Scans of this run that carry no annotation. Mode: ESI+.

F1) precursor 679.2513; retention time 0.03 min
(337.104;47)
(338.109;13)
(365.136;100)
(366.138;21)
(367.144;3)

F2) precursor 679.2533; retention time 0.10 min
(337.104;44)
(338.109;11)
(365.136;100)
(366.139;18)
(367.146;3)

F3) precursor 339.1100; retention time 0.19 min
(105.032;19)
(149.060;12)
(163.075;16)
(267.060;4)
(337.104;100)
(339.114;6)

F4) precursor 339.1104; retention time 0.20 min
(105.034;36)
(149.058;6)
(163.075;12)
(167.019;5)
(285.074;4)
(337.106;100)
(339.112;10)

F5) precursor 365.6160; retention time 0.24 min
(96.044;10)
(126.055;24)
(138.055;100)
(143.019;16)
(144.065;29)
(161.029;26)
(168.064;15)
(169.033;8)
(173.029;10)
(185.028;16)
(186.075;15)
(187.044;14)
(197.029;9)
(203.040;15)
(245.049;35)
(246.053;8)
(263.061;31)
(305.070;9)

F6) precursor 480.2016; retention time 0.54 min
(103.054;2)
(120.081;100)
(121.084;9)
(131.051;3)
(149.060;10)
(166.086;96)
(167.089;9)

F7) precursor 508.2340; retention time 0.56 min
(103.055;2)
(105.034;2)
(120.081;98)
(121.082;7)
(131.047;4)
(149.060;9)
(163.076;12)
(164.078;2)
(166.087;100)
(167.089;12)
(195.110;3)
(337.104;17)
(338.108;3)

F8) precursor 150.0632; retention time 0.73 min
(77.039;23)
(95.049;23)
(105.035;100)
(106.042;5)

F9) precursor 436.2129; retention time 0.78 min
(105.070;100)
(106.073;17)
(122.096;41)
(123.100;4)
(225.106;8)
(233.079;4)
(303.109;8)

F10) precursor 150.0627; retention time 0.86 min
(77.039;22)
(95.049;21)
(96.052;3)
(105.035;100)
(106.037;8)

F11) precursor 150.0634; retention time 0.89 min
(77.039;14)
(95.049;27)
(96.054;5)
(105.035;100)
(106.045;7)
(150.063;4)

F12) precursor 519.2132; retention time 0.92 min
(144.081;3)
(146.060;13)
(159.092;4)
(188.070;100)
(189.074;14)
(205.097;25)
(206.100;4)

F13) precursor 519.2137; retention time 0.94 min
(144.080;2)
(146.060;11)
(159.091;4)
(188.070;100)
(189.074;13)
(205.097;25)
(206.100;4)

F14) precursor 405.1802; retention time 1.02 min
(146.061;10)
(181.055;9)
(188.071;31)
(189.074;5)
(199.064;36)
(205.096;5)
(217.074;100)
(218.078;14)
(227.059;12)
(235.085;36)
(236.084;5)
(245.070;92)
(246.073;8)
(261.055;3)
(263.080;49)
(264.084;4)
(279.061;5)
(341.165;5)

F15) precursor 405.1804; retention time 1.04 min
(144.083;3)
(146.059;5)
(181.054;9)
(188.071;24)
(189.077;3)
(199.064;28)
(205.095;5)
(217.074;100)
(218.078;5)
(227.058;6)
(235.086;29)
(236.091;3)
(245.069;70)
(246.072;7)
(263.079;42)
(264.083;3)
(279.066;3)
(341.163;6)

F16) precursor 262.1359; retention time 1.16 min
(84.046;66)
(86.097;62)
(105.033;19)
(121.066;100)
(124.037;15)
(130.050;28)
(130.071;16)
(144.103;16)
(175.088;17)
(191.061;21)
(198.111;17)
(203.081;17)
(215.022;22)
(262.136;86)

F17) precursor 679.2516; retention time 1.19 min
(337.105;54)
(338.109;8)
(339.110;2)
(365.052;2)
(365.136;100)
(366.139;20)
(367.142;4)

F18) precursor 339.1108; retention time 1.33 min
(105.034;25)
(130.065;6)
(144.082;6)
(146.061;5)
(163.074;19)
(183.097;5)
(188.068;10)
(337.060;5)
(337.106;100)
(339.109;7)

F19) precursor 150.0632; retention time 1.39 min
(77.039;19)
(95.050;36)
(96.052;3)
(105.035;100)
(106.045;7)

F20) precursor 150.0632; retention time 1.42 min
(77.038;18)
(95.049;26)
(105.036;100)
(106.041;9)
(150.063;4)

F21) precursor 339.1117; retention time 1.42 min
(105.034;24)
(149.014;4)
(149.056;4)
(163.075;17)
(183.093;5)
(217.076;5)
(337.105;100)
(339.110;6)

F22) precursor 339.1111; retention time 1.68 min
(105.033;26)
(139.039;10)
(149.060;6)
(163.075;9)
(169.050;5)
(337.105;100)

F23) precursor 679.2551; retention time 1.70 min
(337.105;52)
(338.110;10)
(365.137;100)
(366.138;22)
(367.137;2)

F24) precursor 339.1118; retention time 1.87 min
(105.034;24)
(141.056;5)
(163.076;18)
(169.008;4)
(169.051;7)
(181.049;6)
(197.016;7)
(197.133;4)
(337.047;8)
(337.106;100)

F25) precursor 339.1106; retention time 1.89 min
(105.034;17)
(163.075;10)
(337.106;100)
(339.112;5)

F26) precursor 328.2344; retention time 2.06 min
(71.088;5)
(105.034;32)
(110.071;14)
(149.061;100)
(199.070;4)
(215.023;5)
(253.152;6)
(262.152;6)
(265.153;8)
(280.166;55)
(281.168;11)
(282.171;7)
(326.177;10)

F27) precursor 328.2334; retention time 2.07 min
(89.059;4)
(105.034;27)
(110.072;8)
(133.084;4)
(149.021;3)
(149.060;100)
(197.015;3)
(236.177;3)
(265.148;4)
(280.167;35)
(281.161;7)
(326.171;8)

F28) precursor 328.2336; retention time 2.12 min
(77.041;3)
(89.062;5)
(105.034;30)
(133.088;4)
(149.017;3)
(149.059;100)
(262.155;5)
(280.169;14)
(281.156;4)

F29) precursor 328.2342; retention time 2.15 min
(89.061;4)
(105.034;34)
(121.065;4)
(131.002;3)
(133.085;5)
(149.060;100)
(177.112;4)
(215.023;4)
(235.042;5)
(280.169;10)

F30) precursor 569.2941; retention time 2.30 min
(86.098;4)
(129.104;9)
(164.107;14)
(196.132;9)
(210.112;7)
(217.121;5)
(245.186;8)
(251.125;18)
(252.130;9)
(277.195;5)
(323.198;100)
(324.201;21)
(337.106;5)
(353.209;11)
(371.218;10)
(389.230;7)
(533.273;4)
(551.285;4)

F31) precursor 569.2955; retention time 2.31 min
(129.103;6)
(164.108;10)
(196.134;15)
(210.113;5)
(217.118;4)
(230.140;5)
(245.188;10)
(251.126;14)
(252.130;7)
(277.192;7)
(323.198;100)
(324.202;18)
(353.208;11)
(354.213;3)
(371.220;14)
(389.232;10)
(533.271;4)
(551.282;3)

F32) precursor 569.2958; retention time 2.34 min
(129.103;4)
(164.108;13)
(194.119;3)
(196.134;16)
(210.112;6)
(212.128;3)
(230.139;4)
(245.187;9)
(251.125;3)
(277.193;6)
(323.198;100)
(324.201;22)
(325.206;4)
(353.209;15)
(371.220;14)
(389.231;9)
(533.275;6)
(551.286;4)

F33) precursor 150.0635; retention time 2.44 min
(77.040;23)
(78.043;4)
(95.050;32)
(105.035;100)
(106.037;6)
(150.066;5)

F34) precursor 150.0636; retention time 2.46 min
(77.040;27)
(95.049;39)
(105.035;100)
(106.037;8)
(122.019;4)
(150.063;4)

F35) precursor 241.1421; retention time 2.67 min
(73.067;4)
(91.054;3)
(93.071;3)
(105.037;7)
(111.032;8)
(111.081;3)
(119.085;8)
(121.065;5)
(125.059;3)
(126.055;100)
(127.058;14)
(128.033;4)
(165.053;3)
(215.024;4)
(217.074;4)
(241.140;23)

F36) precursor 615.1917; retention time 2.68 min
(301.076;11)
(337.107;100)
(338.109;20)
(339.116;2)

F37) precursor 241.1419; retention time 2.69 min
(95.051;4)
(95.087;3)
(105.034;5)
(107.051;3)
(107.085;3)
(109.101;4)
(111.031;6)
(119.086;4)
(121.067;6)
(126.055;100)
(127.059;10)
(128.037;3)
(128.064;5)
(241.141;21)

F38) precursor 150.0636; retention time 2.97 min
(77.039;20)
(78.043;4)
(91.056;3)
(95.050;32)
(96.050;5)
(105.035;100)
(106.042;5)

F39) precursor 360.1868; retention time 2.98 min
(105.035;84)
(106.040;4)
(120.084;4)
(121.068;11)
(125.103;4)
(128.070;10)
(141.025;4)
(146.084;4)
(149.060;13)
(151.039;5)
(155.071;5)
(163.076;100)
(164.079;12)
(165.056;4)
(174.075;14)
(205.089;4)
(314.195;4)
(328.216;5)

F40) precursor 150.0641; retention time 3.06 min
(77.041;12)
(95.051;21)
(105.036;100)
(105.070;3)
(106.037;5)
(150.063;3)

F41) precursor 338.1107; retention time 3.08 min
(105.032;26)
(116.071;50)
(121.068;54)
(129.064;27)
(136.077;32)
(149.060;28)
(151.073;44)
(153.101;32)
(180.114;44)
(181.094;37)
(191.086;27)
(208.108;34)
(209.096;28)
(235.089;37)
(267.048;28)
(276.177;60)
(322.177;30)
(338.111;100)

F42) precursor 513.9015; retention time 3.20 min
(181.053;7)
(194.062;8)
(211.073;10)
(237.090;6)
(238.095;6)
(253.088;6)
(266.081;39)
(267.158;100)
(268.160;16)
(269.168;7)
(271.131;9)
(277.124;16)
(278.125;16)
(295.133;15)
(296.137;14)
(314.150;7)
(387.113;13)
(512.182;11)

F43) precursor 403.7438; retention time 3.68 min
(89.061;96)
(105.034;21)
(121.065;26)
(133.088;100)
(144.080;19)
(174.078;15)
(177.117;16)
(198.189;16)
(207.055;20)
(218.103;18)
(221.143;14)
(233.077;28)
(251.084;31)
(267.053;15)
(277.098;17)
(321.128;19)
(381.200;27)
(389.259;17)

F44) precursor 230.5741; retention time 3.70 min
(77.040;7)
(95.050;14)
(105.035;100)
(106.039;11)
(117.002;2)
(119.002;3)
(145.019;2)
(149.061;56)
(150.064;9)
(160.993;15)
(163.029;6)
(179.003;31)
(180.006;2)
(181.040;4)
(197.014;60)
(198.018;5)
(215.024;88)
(216.028;7)

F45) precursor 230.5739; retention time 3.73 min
(77.040;8)
(95.051;16)
(100.993;3)
(105.035;100)
(106.039;11)
(119.003;3)
(145.019;3)
(149.061;51)
(150.065;9)
(160.993;12)
(163.030;5)
(179.003;31)
(180.007;3)
(181.040;4)
(197.014;59)
(198.016;5)
(215.025;87)
(216.028;7)

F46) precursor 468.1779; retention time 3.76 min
(105.035;31)
(121.030;36)
(177.009;14)
(185.084;16)
(186.064;20)
(195.072;19)
(215.059;18)
(228.074;18)
(249.080;15)
(258.087;33)
(267.058;23)
(267.092;39)
(273.099;33)
(279.139;19)
(282.104;43)
(285.068;32)
(363.132;100)
(371.120;23)

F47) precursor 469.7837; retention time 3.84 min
(73.030;14)
(89.060;86)
(121.065;23)
(124.083;18)
(133.088;100)
(144.078;18)
(149.060;15)
(177.114;47)
(214.084;16)
(218.101;23)
(233.080;26)
(251.081;19)
(267.130;17)
(277.099;18)
(284.139;17)
(447.240;15)
(453.207;16)
(467.266;35)

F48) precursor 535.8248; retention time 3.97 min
(80.058;9)
(89.061;72)
(102.069;11)
(124.083;11)
(133.087;100)
(134.093;8)
(144.079;26)
(155.103;13)
(166.093;19)
(175.100;8)
(177.113;63)
(178.116;12)
(210.116;13)
(221.140;11)
(233.079;12)
(277.103;8)
(337.106;17)
(533.299;8)

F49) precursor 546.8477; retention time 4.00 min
(87.045;2)
(89.061;18)
(102.068;3)
(124.082;6)
(133.088;25)
(144.077;3)
(155.102;2)
(177.113;12)
(233.080;17)
(233.117;3)
(337.108;100)
(338.112;22)
(339.113;3)
(545.290;3)

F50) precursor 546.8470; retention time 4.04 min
(89.062;2)
(133.087;4)
(233.080;15)
(234.084;2)
(337.108;100)
(338.111;16)
(339.116;3)

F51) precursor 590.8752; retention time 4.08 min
(87.046;10)
(89.061;73)
(102.069;20)
(107.052;8)
(124.083;14)
(133.087;100)
(134.090;9)
(144.078;7)
(146.095;9)
(155.100;9)
(166.092;7)
(177.113;49)
(178.121;7)
(199.122;7)
(221.138;10)
(307.173;7)
(337.108;17)
(589.319;10)

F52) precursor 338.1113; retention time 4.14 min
(107.051;5)
(120.082;7)
(121.067;6)
(130.066;100)
(131.050;6)
(131.071;11)
(146.096;13)
(158.061;5)
(176.072;93)
(177.077;12)
(192.099;6)
(215.025;6)
(222.078;6)
(318.243;8)
(335.186;5)
(336.186;9)
(336.222;7)
(338.107;8)

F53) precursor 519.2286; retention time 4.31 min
(89.061;7)
(107.051;8)
(133.087;8)
(169.078;21)
(170.062;8)
(279.079;6)
(281.082;19)
(282.087;13)
(283.093;4)
(332.142;34)
(333.146;7)
(360.137;100)
(361.141;30)
(362.116;4)
(362.145;5)
(388.133;59)
(389.135;19)
(390.131;4)

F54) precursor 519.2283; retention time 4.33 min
(89.061;14)
(107.050;9)
(121.066;6)
(124.082;6)
(133.087;18)
(169.078;33)
(170.063;9)
(177.113;8)
(279.077;7)
(281.081;20)
(282.088;14)
(328.169;7)
(332.141;33)
(333.142;7)
(360.137;100)
(361.142;29)
(388.132;66)
(389.136;16)

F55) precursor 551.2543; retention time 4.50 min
(105.035;5)
(121.067;7)
(183.091;14)
(184.076;100)
(185.080;16)
(185.108;7)
(211.094;5)
(234.084;6)
(337.108;24)
(338.111;39)
(339.114;10)
(392.166;20)
(393.162;10)
(453.299;22)
(548.306;7)
(548.362;9)
(549.297;8)
(549.339;12)

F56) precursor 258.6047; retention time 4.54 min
(77.040;3)
(95.049;5)
(105.034;100)
(106.038;11)
(160.992;7)
(163.076;37)
(164.079;6)
(179.003;18)
(197.013;29)
(198.016;2)
(211.029;3)
(215.024;48)
(216.026;4)
(233.036;2)

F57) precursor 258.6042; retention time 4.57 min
(77.040;2)
(95.050;4)
(105.034;100)
(106.038;10)
(160.992;6)
(163.076;37)
(164.079;6)
(179.002;15)
(197.013;28)
(198.016;3)
(211.028;4)
(215.023;46)
(216.027;3)
(229.039;3)
(233.034;3)

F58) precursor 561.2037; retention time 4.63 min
(160.992;5)
(179.002;7)
(197.013;16)
(215.024;34)
(219.055;3)
(255.054;6)
(261.110;5)
(277.075;5)
(295.087;47)
(296.089;8)
(313.096;47)
(314.101;8)
(323.082;100)
(324.086;15)
(325.081;3)
(341.092;77)
(342.095;12)
(515.196;6)

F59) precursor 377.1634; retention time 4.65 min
(105.034;24)
(145.072;8)
(160.991;9)
(163.077;6)
(179.002;24)
(191.060;13)
(197.013;49)
(197.084;27)
(206.090;13)
(209.069;11)
(215.023;87)
(216.027;7)
(255.054;7)
(258.103;100)
(277.077;11)
(295.086;59)
(296.090;9)
(313.098;31)

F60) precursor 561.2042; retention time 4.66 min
(160.992;5)
(179.001;14)
(197.013;21)
(215.024;37)
(255.055;10)
(261.110;15)
(277.074;8)
(295.086;49)
(296.092;7)
(313.097;75)
(314.099;9)
(323.082;100)
(323.187;6)
(324.083;25)
(325.089;5)
(341.092;94)
(342.097;16)
(515.200;5)

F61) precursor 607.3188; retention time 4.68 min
(133.088;3)
(229.075;2)
(247.084;7)
(261.110;4)
(269.107;3)
(277.217;4)
(287.118;8)
(351.188;10)
(365.138;9)
(366.141;11)
(367.143;4)
(369.197;38)
(370.198;9)
(387.206;100)
(388.210;22)
(389.211;4)
(397.309;2)
(607.316;7)

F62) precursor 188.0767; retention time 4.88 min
(79.053;7)
(91.054;6)
(95.047;9)
(105.002;5)
(105.045;11)
(107.049;100)
(109.023;10)
(118.031;6)
(121.066;6)
(133.066;14)
(147.080;14)
(163.007;10)
(169.019;6)
(170.066;5)
(181.016;15)
(188.075;6)

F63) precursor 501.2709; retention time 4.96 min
(117.090;5)
(130.065;4)
(141.104;4)
(149.058;3)
(156.080;7)
(170.059;3)
(183.091;15)
(184.076;100)
(185.079;21)
(247.085;3)
(261.108;92)
(262.113;11)
(342.181;21)
(343.184;5)
(353.150;3)
(438.179;3)
(499.205;3)
(501.274;7)

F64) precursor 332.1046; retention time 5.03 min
(105.033;28)
(106.036;2)
(140.013;16)
(149.059;100)
(150.062;9)
(177.028;11)
(332.105;2)

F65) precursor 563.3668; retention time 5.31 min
(121.064;2)
(123.044;1)
(125.097;1)
(249.148;1)
(261.107;2)
(337.099;3)
(351.181;1)
(353.092;1)
(445.260;1)
(447.265;2)
(449.288;1)
(461.280;1)
(505.272;1)
(505.308;1)
(560.354;1)
(561.255;1)
(561.335;11)
(563.370;100)

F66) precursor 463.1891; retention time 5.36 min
(105.033;1)
(121.065;1)
(133.101;1)
(147.118;1)
(149.058;2)
(149.095;1)
(165.092;1)
(233.076;6)
(271.111;1)
(347.036;1)
(347.107;23)
(348.111;5)
(349.112;1)
(460.284;1)
(461.205;1)
(461.249;2)
(461.284;3)
(463.189;100)

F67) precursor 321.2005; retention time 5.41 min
(91.052;7)
(95.049;3)
(105.032;3)
(107.082;3)
(119.083;4)
(127.112;3)
(133.097;3)
(145.099;5)
(161.060;4)
(167.068;3)
(179.000;4)
(183.174;8)
(197.009;4)
(215.019;4)
(221.077;16)
(237.062;4)
(319.186;10)
(321.200;100)

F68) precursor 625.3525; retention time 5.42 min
(337.100;2)
(393.971;2)
(395.290;16)
(396.294;4)
(413.302;5)
(415.967;2)
(455.982;2)
(475.991;3)
(477.984;4)
(540.001;11)
(541.003;3)
(558.007;4)
(622.023;100)
(623.025;25)

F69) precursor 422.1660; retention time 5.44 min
(149.058;3)
(180.986;3)
(206.083;5)
(207.088;4)
(219.051;3)
(263.078;100)
(264.081;15)
(281.089;39)
(282.093;9)
(285.061;3)
(291.073;7)
(309.083;28)
(310.089;4)
(376.164;4)
(419.237;7)
(419.277;3)
(420.241;3)
(422.167;7)

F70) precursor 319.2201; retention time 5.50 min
(105.032;8)
(105.068;5)
(107.084;5)
(119.084;6)
(129.066;4)
(133.101;5)
(147.116;4)
(149.058;15)
(150.063;5)
(151.065;10)
(161.132;4)
(197.009;5)
(203.142;6)
(215.017;9)
(219.170;100)
(220.173;17)
(247.082;7)
(317.170;5)

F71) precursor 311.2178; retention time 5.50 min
(91.053;3)
(93.067;5)
(95.047;5)
(95.087;5)
(97.065;7)
(105.032;35)
(107.084;6)
(119.049;16)
(119.081;5)
(125.058;8)
(133.100;5)
(137.092;4)
(147.042;15)
(147.112;4)
(149.057;100)
(150.060;8)
(159.115;3)
(215.021;4)

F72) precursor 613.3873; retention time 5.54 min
(127.110;13)
(135.114;5)
(141.016;26)
(149.129;5)
(159.027;6)
(201.161;8)
(203.178;7)
(215.177;9)
(253.191;5)
(255.207;12)
(365.316;36)
(366.318;11)
(381.309;7)
(383.326;100)
(384.329;33)
(401.334;6)
(557.262;13)
(575.271;9)

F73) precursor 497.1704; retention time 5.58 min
(89.059;3)
(105.069;3)
(107.085;3)
(121.065;2)
(129.050;3)
(133.084;3)
(147.040;2)
(149.061;3)
(233.075;12)
(261.106;13)
(277.065;6)
(285.064;2)
(299.136;6)
(317.168;2)
(369.177;2)
(381.088;9)
(495.207;3)
(497.171;100)

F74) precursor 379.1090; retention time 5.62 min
(105.032;10)
(109.101;7)
(121.065;5)
(125.097;5)
(135.070;4)
(135.115;5)
(147.113;5)
(149.055;8)
(149.093;5)
(159.114;5)
(163.074;6)
(215.021;14)
(215.127;6)
(229.068;5)
(285.065;4)
(377.223;7)
(377.259;7)
(379.110;100)

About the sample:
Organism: Homo sapiens
Instrument: maXis
Preparation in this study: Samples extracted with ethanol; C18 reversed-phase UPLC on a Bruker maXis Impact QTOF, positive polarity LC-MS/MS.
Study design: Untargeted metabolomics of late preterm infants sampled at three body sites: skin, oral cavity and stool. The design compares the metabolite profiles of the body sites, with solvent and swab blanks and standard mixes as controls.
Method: C18 RP-UPLC maXis Impact positive mode
Material: feces
Clinical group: healthy late preterm infant
